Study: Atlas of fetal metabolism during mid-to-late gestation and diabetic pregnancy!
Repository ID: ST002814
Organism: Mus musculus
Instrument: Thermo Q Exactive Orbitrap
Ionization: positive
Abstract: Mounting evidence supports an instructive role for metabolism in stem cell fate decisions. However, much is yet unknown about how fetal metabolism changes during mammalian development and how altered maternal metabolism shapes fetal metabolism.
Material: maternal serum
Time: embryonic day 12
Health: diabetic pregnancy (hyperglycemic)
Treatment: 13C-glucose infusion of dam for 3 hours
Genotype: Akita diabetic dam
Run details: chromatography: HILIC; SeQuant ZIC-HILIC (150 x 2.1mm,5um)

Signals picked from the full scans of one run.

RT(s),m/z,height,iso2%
222,160.096,2.3e5,-
222,218.138,1.7e5,-
222,242.113,1.1e5,-
222,384.178,7.3e4,-
222,212.086,6.6e4,-
222,139.042,5.8e4,-
222,90.055,4.5e4,-
222,177.112,4.1e4,-
222,136.061,3.8e4,-
222,245.149,3.4e4,-
222,461.215,3.0e4,-
222,195.073,2.6e4,-
222,271.092,2.5e4,-
222,184.096,2.4e4,-
222,365.206,2.0e4,-
222,236.112,1.9e4,-
222,245.095,1.8e4,-
222,434.037,1.7e4,-
222,162.054,1.6e4,-
222,276.155,1.5e4,-
226,328.138,2.1e5,-
226,176.070,1.9e5,-
226,253.138,1.8e5,-
226,210.133,1.5e5,-
226,241.154,1.2e5,-
226,171.076,1.0e5,-
226,213.052,9.1e4,-
226,255.144,6.9e4,-
226,186.076,4.0e4,-
226,330.144,3.5e4,-
226,183.041,2.7e4,-
226,156.065,2.3e4,-
226,234.169,1.8e4,-
226,258.152,1.4e4,-
229,176.091,1.7e5,-
229,146.117,1.2e5,-
229,334.158,9.8e4,-
229,168.032,8.4e4,-
229,182.102,6.0e4,-
229,293.257,5.8e4,-
229,395.337,4.7e4,-
229,158.138,4.0e4,-
229,114.050,3.8e4,-
229,165.075,3.1e4,-
229,190.014,2.1e4,-
229,288.143,2.0e4,-
229,171.100,1.5e4,-
229,194.138,1.5e4,-
229,246.097,1.4e4,-
229,211.996,1.3e4,-
232,114.033,1.0e5,-
232,115.087,6.6e4,-
232,600.354,3.2e4,-
232,331.148,2.9e4,-
232,114.083,2.6e4,-
232,219.141,2.5e4,-
232,100.112,2.3e4,-
232,401.246,1.7e4,-
232,231.143,1.7e4,-
235,166.072,3.4e5,-
235,166.106,1.7e5,-
235,325.153,1.5e5,-
235,114.053,1.3e5,-
235,227.124,1.1e5,-
235,115.063,1.1e5,-
235,212.062,9.6e4,-
235,114.062,7.6e4,-
235,114.070,7.5e4,-
235,329.141,6.6e4,-
235,136.048,6.0e4,-
235,158.095,5.5e4,-
235,114.069,5.3e4,-
235,101.071,3.1e4,-
235,114.072,2.9e4,-
235,259.053,2.8e4,-
235,174.058,2.5e4,-
235,161.100,2.0e4,-
235,111.055,1.9e4,-
238,229.154,4.1e5,-
238,300.119,1.8e5,-
238,181.052,1.7e5,-
238,212.130,1.4e5,-
238,200.237,1.3e5,-
238,166.078,1.3e5,-
238,185.057,1.2e5,-
238,199.156,9.0e4,-
238,213.094,6.4e4,-
238,175.107,4.6e4,-
238,174.076,4.3e4,-
238,237.086,3.8e4,-
238,214.050,3.8e4,-
238,171.137,3.0e4,-
238,212.108,2.7e4,-
238,113.060,2.5e4,-
238,445.341,2.2e4,-
238,352.196,2.0e4,-
241,114.055,3.8e5,-
241,190.107,3.6e5,9
241,166.109,2.7e5,-
241,226.081,2.6e5,-
241,166.028,2.6e5,-
241,141.065,2.1e5,-
241,148.133,1.5e5,-
241,212.084,9.2e4,-
241,297.164,8.8e4,-
241,400.243,8.7e4,-
241,652.374,8.2e4,-
241,447.357,7.2e4,-
241,149.080,6.7e4,-
241,212.174,6.4e4,-
241,276.143,6.0e4,-
241,158.064,4.4e4,-
241,120.095,4.0e4,-
241,336.191,3.7e4,-
241,196.127,3.5e4,-
241,215.102,3.3e4,-
241,120.046,3.3e4,-
241,299.170,3.2e4,-
241,346.130,3.1e4,-
241,282.163,3.0e4,-
241,338.170,2.9e4,-
241,339.140,2.9e4,-
241,107.049,2.4e4,-
241,200.091,2.4e4,-
241,207.112,2.4e4,-
241,150.076,2.1e4,-
241,189.148,2.0e4,-
241,269.149,1.9e4,-
241,415.209,1.8e4,-
241,254.122,1.6e4,-
245,377.173,3.7e5,-
245,211.127,3.4e5,-
245,300.174,3.0e5,-
245,419.204,2.4e5,15
245,331.164,1.8e5,-
245,188.068,1.6e5,-
245,298.113,1.5e5,-
245,213.134,1.2e5,-
245,167.083,1.2e5,-
245,425.224,1.1e5,-
245,404.216,1.1e5,-
245,214.098,9.8e4,-
245,114.079,9.4e4,-
245,149.059,8.9e4,-
245,103.054,8.8e4,-
245,212.059,8.1e4,-
245,210.050,7.6e4,-
245,212.014,7.5e4,-
245,138.055,6.6e4,-
245,118.065,6.0e4,-
245,131.049,5.1e4,-
245,190.086,5.0e4,-
245,114.100,4.5e4,-
245,350.135,4.2e4,-
245,350.120,4.0e4,-
245,158.066,3.6e4,-
245,422.214,3.4e4,-
245,184.117,3.4e4,-
245,212.081,3.3e4,-
245,143.118,3.2e4,-
245,324.127,2.7e4,-
245,472.180,2.7e4,-
245,344.106,2.6e4,-
245,207.039,2.6e4,-
245,91.054,2.6e4,-
245,369.200,2.1e4,-
245,277.146,2.0e4,-
245,147.112,2.0e4,-
245,316.160,2.0e4,-
245,212.138,2.0e4,-
245,322.101,1.9e4,-
245,526.216,1.8e4,-
245,376.040,1.7e4,-
245,114.073,1.7e4,-
245,213.159,1.6e4,-
248,166.062,2.5e5,-
248,186.112,1.8e5,-
248,166.093,1.8e5,59
248,166.092,1.1e5,99
248,302.159,1.0e5,-
248,316.135,1.0e5,-
248,338.086,9.9e4,-
248,166.100,5.4e4,-
248,266.139,5.1e4,-
248,201.052,5.1e4,-
248,166.056,5.0e4,-
248,166.114,5.0e4,-
248,186.221,4.9e4,-
248,313.174,4.7e4,-
248,372.242,4.2e4,-
248,230.099,3.9e4,-
248,241.106,3.8e4,-
248,301.138,3.2e4,-
248,257.084,3.2e4,-
248,340.092,2.5e4,-
248,352.176,2.2e4,-
248,77.038,2.2e4,-
248,242.157,2.2e4,-
248,117.102,2.1e4,-
248,208.086,2.1e4,-
251,162.076,2.7e5,-
251,119.070,2.6e5,-
251,258.080,1.2e5,-
251,298.166,1.2e5,-
251,166.140,1.1e5,-
251,175.071,8.3e4,-
251,446.217,7.8e4,-
251,166.058,6.0e4,-
251,166.050,4.4e4,-
251,339.089,4.4e4,-
251,322.156,4.3e4,-
251,406.132,3.6e4,-
251,244.063,3.6e4,-
251,341.096,3.2e4,-
251,227.138,2.7e4,-
251,330.058,2.6e4,-
251,781.252,2.3e4,-
251,178.086,2.0e4,-
251,247.092,1.9e4,-
254,159.062,1.2e5,-
254,281.139,9.7e4,-
254,252.124,7.9e4,-
254,101.060,7.6e4,-
254,194.048,4.0e4,-
254,237.113,3.6e4,-
254,137.098,2.9e4,-
254,137.038,2.9e4,-
254,269.123,2.5e4,-
254,303.121,2.4e4,-
254,255.134,2.2e4,-
254,115.123,2.2e4,-
257,299.162,1.9e5,-
257,254.140,1.2e5,-
257,224.148,8.3e4,-
257,369.346,7.9e4,-
257,326.206,6.4e4,-
257,574.363,6.0e4,-
257,144.095,4.2e4,-
257,212.074,2.7e4,-
257,280.143,2.6e4,-
257,360.067,2.3e4,-
257,384.202,1.9e4,-
257,361.138,1.6e4,-
260,88.054,2.1e5,-
260,88.067,1.9e5,-
260,262.164,1.3e5,-
260,88.078,9.2e4,-
260,368.207,6.7e4,-
260,89.073,6.1e4,-
260,88.065,4.7e4,-
260,269.073,4.0e4,-
260,88.087,3.9e4,-
260,129.102,2.8e4,-
260,317.139,2.6e4,-
260,139.085,2.4e4,-
260,163.096,1.4e4,-
264,132.084,4.1e5,-
264,268.174,3.3e5,-
264,132.095,2.4e5,-
264,132.094,1.0e5,-
264,412.233,9.2e4,-
264,132.091,8.6e4,-
264,132.110,7.8e4,-
264,148.096,7.8e4,-
264,132.112,7.1e4,-
264,212.103,6.4e4,-
264,372.147,5.5e4,-
264,162.021,3.8e4,-
264,137.026,3.8e4,-
264,297.180,3.5e4,-
264,137.045,3.3e4,-
264,293.169,3.1e4,-
264,350.143,3.1e4,-
264,195.087,2.9e4,-
264,212.053,2.6e4,-
264,164.037,2.6e4,-
264,147.076,2.4e4,-
264,150.112,2.1e4,-
267,343.188,4.2e5,-
267,76.076,3.2e5,-
267,133.099,1.7e5,-
267,197.113,1.3e5,-
267,118.050,9.4e4,-
267,618.390,7.8e4,-
267,144.107,6.2e4,-
267,232.128,4.9e4,-
267,144.106,4.6e4,-
267,267.133,4.4e4,-
267,210.079,3.9e4,-
267,144.078,3.1e4,-
267,168.068,2.7e4,-
267,274.175,2.0e4,-
267,219.169,1.7e4,-
267,387.152,1.7e4,-
270,132.096,2.9e5,-
270,370.232,2.1e5,-
270,221.091,1.1e5,-
270,121.086,8.9e4,-
270,413.372,7.4e4,-
270,200.175,4.1e4,-
270,192.065,3.6e4,-
270,140.070,2.8e4,-
270,376.231,2.6e4,-
270,184.058,2.6e4,-
270,420.178,2.2e4,-
270,438.241,1.4e4,-
274,132.119,3.5e5,-
274,204.155,3.2e5,-
274,250.050,2.1e5,-
274,342.310,1.6e5,-
274,455.187,1.3e5,-
274,132.108,1.2e5,-
274,132.123,9.0e4,-
274,341.155,8.3e4,-
274,231.073,8.1e4,-
274,204.083,7.9e4,-
274,439.184,7.2e4,-
274,144.121,6.7e4,-
274,261.120,6.6e4,-
274,204.165,6.5e4,-
274,176.065,5.6e4,-
274,117.139,5.6e4,-
274,161.092,4.1e4,-
274,120.077,3.0e4,-
274,496.251,2.0e4,-
274,325.142,2.0e4,-
277,76.076,3.6e5,-
277,204.199,3.4e5,-
277,132.107,2.9e5,-
277,204.132,2.8e5,-
277,132.106,2.7e5,-
277,204.130,2.7e5,-
277,132.060,2.7e5,-
277,204.043,2.0e5,-
277,134.106,2.0e5,-
277,121.107,1.2e5,-
277,204.135,1.1e5,-
277,121.087,1.0e5,-
277,85.028,9.0e4,-
277,144.083,8.3e4,-
277,121.075,8.1e4,-
277,144.147,7.2e4,-
277,209.068,6.5e4,-
277,204.138,6.4e4,-
277,168.076,6.2e4,-
277,154.083,4.8e4,-
277,173.128,4.1e4,-
277,250.079,3.7e4,-
277,382.199,3.6e4,-
277,144.125,1.7e4,-
280,102.066,1.5e5,-
280,205.120,1.2e5,-
280,145.049,5.1e4,-
280,202.068,4.7e4,-
280,263.196,4.4e4,-
280,165.062,3.7e4,-
280,241.079,3.7e4,-
280,411.356,3.0e4,-
280,203.073,3.0e4,-
280,277.094,2.0e4,-
280,86.118,1.9e4,-
283,118.099,3.3e5,-
283,204.046,2.5e5,-
283,204.202,2.0e5,-
283,122.069,1.7e5,-
283,121.057,1.5e5,-
283,119.083,1.3e5,-
283,204.109,1.2e5,-
283,201.196,9.2e4,-
283,416.259,5.7e4,-
283,204.107,5.6e4,-
283,345.175,5.5e4,-
283,152.070,2.9e4,-
283,339.154,2.7e4,-
283,127.123,2.5e4,-
283,768.395,2.4e4,-
283,444.268,2.0e4,-
286,204.152,2.8e5,-
286,202.118,2.2e5,-
286,132.122,1.3e5,-
286,204.162,1.1e5,-
286,133.107,8.9e4,-
286,121.067,8.8e4,-
286,176.139,6.5e4,-
286,514.311,6.3e4,-
286,121.068,6.1e4,-
286,204.080,6.0e4,-
286,445.163,5.0e4,-
286,193.154,4.3e4,-
286,343.314,3.8e4,-
286,319.053,3.8e4,-
286,619.392,3.5e4,-
286,197.053,3.0e4,-
286,288.191,2.7e4,-
289,118.075,2.4e5,-
289,118.104,2.1e5,-
289,235.164,1.0e5,-
289,121.036,9.2e4,-
289,204.197,9.1e4,-
289,205.120,8.9e4,-
